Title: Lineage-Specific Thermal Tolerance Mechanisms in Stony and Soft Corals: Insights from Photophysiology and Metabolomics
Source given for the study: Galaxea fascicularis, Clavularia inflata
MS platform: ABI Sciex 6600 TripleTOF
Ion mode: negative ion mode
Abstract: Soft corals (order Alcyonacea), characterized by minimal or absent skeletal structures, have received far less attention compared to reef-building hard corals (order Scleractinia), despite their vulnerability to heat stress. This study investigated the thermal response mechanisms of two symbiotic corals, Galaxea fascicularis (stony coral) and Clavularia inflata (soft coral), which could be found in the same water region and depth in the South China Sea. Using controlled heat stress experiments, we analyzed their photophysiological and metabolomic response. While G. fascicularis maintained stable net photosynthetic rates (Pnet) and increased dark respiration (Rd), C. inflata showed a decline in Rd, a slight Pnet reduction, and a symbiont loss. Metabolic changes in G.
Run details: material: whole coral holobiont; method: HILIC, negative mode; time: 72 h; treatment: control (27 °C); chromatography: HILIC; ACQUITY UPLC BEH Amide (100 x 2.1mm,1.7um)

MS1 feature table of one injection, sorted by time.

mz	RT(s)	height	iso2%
225.9256	1	2.4e3	-
99.9253	1	1.6e4	-
114.9352	1	1.0e4	-
239.0601	5	2.1e3	-
96.9600	8	4.1e3	-
239.0612	8	2.4e3	-
251.1470	12	1.6e3	-
502.8463	13	2.3e3	-
485.1362	13	2.0e3	-
289.0850	13	1.1e4	-
225.9253	14	1.9e3	-
587.8223	15	1.6e3	-
135.0443	16	1.5e3	-
486.8715	16	3.4e3	-
605.1576	16	1.6e3	-
409.1054	18	8.6e3	-
213.0539	21	1.2e4	-
316.9178	21	4.0e3	-
571.8489	21	2.1e3	-
279.2304	21	1.8e3	-
414.8882	21	8.9e3	-
420.8869	21	2.4e3	-
413.8888	22	8.7e3	-
412.8917	22	6.6e3	-
415.8871	22	4.7e3	-
423.8847	22	1.8e3	-
395.9087	22	1.8e3	-
664.0624	23	2.7e4	-
98.9489	23	1.1e4	-
235.0718	23	1.1e4	-
407.1137	23	1.0e4	-
766.8408	23	9.5e3	-
768.8391	23	8.3e3	-
282.0436	23	7.6e3	-
764.8438	23	5.7e3	-
435.0405	23	5.2e3	-
437.0401	23	4.9e3	-
803.0640	23	4.4e3	-
679.0865	23	3.7e3	-
422.8848	23	3.3e3	-
752.8454	23	3.1e3	-
748.8495	23	3.0e3	-
801.6218	23	2.7e4	-
773.5922	23	2.3e4	-
543.3684	23	2.3e4	-
675.4467	23	1.9e4	-
847.6433	23	1.8e4	-
148.9519	23	1.7e4	-
861.6469	23	1.7e4	-
817.6153	23	1.6e4	-
193.0528	23	1.4e4	-
599.4298	23	1.3e4	-
225.0319	23	1.2e4	-
509.3268	23	1.1e4	-
846.6465	23	1.1e4	-
703.4760	23	1.0e4	-
459.2895	23	1.0e4	-
588.3968	23	1.0e4	-
517.7189	23	9.6e3	-
987.4758	23	9.6e3	-
689.4972	23	8.9e3	-
393.0983	23	7.8e3	-
389.0674	23	7.2e3	-
432.9579	23	7.1e3	-
545.6598	23	7.1e3	-
491.3351	23	6.8e3	-
291.1255	23	6.4e3	-
646.4761	23	5.3e3	-
967.5153	23	5.2e3	-
770.8360	23	5.1e3	-
234.9826	23	5.0e3	-
561.6022	23	4.6e3	-
489.2744	23	4.5e3	-
701.4594	23	4.1e3	-
863.6488	23	3.9e3	-
493.3668	23	3.4e3	-
269.0031	23	1.8e3	-
421.2234	24	1.6e4	-
691.5102	24	1.4e4	-
833.6311	24	1.3e4	-
365.2343	24	1.2e4	-
1054.5176	24	6.1e3	55
820.6164	24	5.9e3	-
560.8725	24	1.9e3	-
705.4926	24	2.2e4	-
263.1310	24	1.7e4	-
364.9209	24	6.9e3	-
218.0450	24	6.0e3	-
562.3785	24	5.9e3	-
682.4781	24	4.6e3	-
249.1147	24	3.6e3	-
292.2512	24	3.5e3	-
813.5563	24	2.1e3	-
465.3005	25	1.3e4	-
157.9005	25	9.9e3	-
648.4704	25	6.4e3	-
178.8798	25	6.3e3	-
409.2618	25	6.3e3	-
325.1275	25	6.2e3	-
279.1625	25	5.7e3	-
264.3103	25	5.6e3	-
477.3021	25	5.0e3	-
180.8779	25	2.9e3	-
899.4262	25	2.8e3	-
531.2989	25	2.6e3	-
365.0723	25	2.3e3	-
335.1888	25	2.2e3	-
660.3687	25	1.7e3	-
639.4056	26	2.8e4	-
237.1150	26	1.8e4	-
479.2816	26	1.6e4	-
751.5323	26	1.6e4	-
721.4896	26	1.5e4	-
615.4063	26	1.4e4	-
655.4289	26	1.4e4	-
667.4332	26	1.3e4	-
235.0999	26	1.1e4	-
629.4148	26	1.1e4	-
693.4621	26	8.9e3	-
669.4480	26	8.0e3	-
245.0845	26	7.6e3	-
671.4321	26	7.2e3	-
307.1564	26	7.1e3	-
845.5581	26	7.0e3	-
859.5712	26	6.9e3	-
749.5179	26	6.5e3	-
831.5456	26	6.1e3	-
873.5887	26	4.8e3	40
693.3456	26	4.8e3	-
251.1308	26	4.5e3	-
453.2855	26	4.3e3	-
277.1462	26	3.3e3	-
871.4013	26	2.8e3	-
897.4101	26	2.8e3	-
646.4552	26	2.8e3	-
233.0843	26	2.6e3	-
1159.8162	26	2.5e3	-
555.3027	26	2.2e3	-
592.5304	26	2.1e3	-
463.2847	26	1.9e3	-
308.1948	26	1.9e3	-
646.3516	26	1.7e3	-
625.3915	26	2.7e4	-
613.3885	26	2.6e4	-
767.5292	26	2.3e4	17
425.2553	26	2.2e4	-
247.0998	26	2.2e4	-
537.3587	26	1.1e4	-
242.8544	26	8.1e3	-
599.3714	26	5.5e3	-
795.5568	26	5.4e3	-
471.9400	26	5.0e3	-
632.4402	26	4.5e3	-
294.8423	26	4.3e3	-
679.3312	26	3.7e3	-
280.9433	26	2.8e3	-
473.2782	26	2.7e3	-
658.4306	26	2.5e3	-
707.3611	26	1.9e3	-
739.4986	27	1.7e4	-
549.3587	27	8.2e3	-
811.5574	27	7.9e3	-
765.5155	27	5.4e3	-
575.3763	27	3.9e3	-
563.5894	27	3.9e3	-
889.5880	27	2.8e3	-
737.4853	27	2.3e3	-
292.8444	27	2.1e3	-
903.6002	27	1.5e3	-
417.2078	28	2.4e4	-
469.2817	28	1.9e4	-
783.5262	28	6.5e3	-
601.3841	28	5.9e3	-
687.4277	28	5.0e3	-
226.8298	28	4.7e3	-
195.0688	28	4.7e3	-
305.1416	28	3.8e3	-
541.3378	28	2.9e3	-
685.4330	28	2.8e3	-
311.7831	28	2.7e3	-
591.5358	28	1.9e3	-
380.7129	28	1.8e3	-
585.4519	28	2.4e4	9
481.2954	28	1.8e4	-
513.3080	28	1.6e4	-
583.4316	28	1.1e4	-
411.0900	28	7.8e3	-
348.8965	28	5.4e3	-
313.9957	28	5.1e3	-
177.0659	28	4.8e3	-
181.0528	28	4.5e3	-
403.1884	28	4.3e3	-
493.2954	28	3.8e3	-
338.1258	28	3.6e3	-
431.2206	28	3.0e3	-
392.1325	28	2.7e3	-
827.5515	28	1.8e3	-
485.2764	29	1.7e4	-
199.8803	29	1.3e4	-
296.2135	29	6.3e3	-
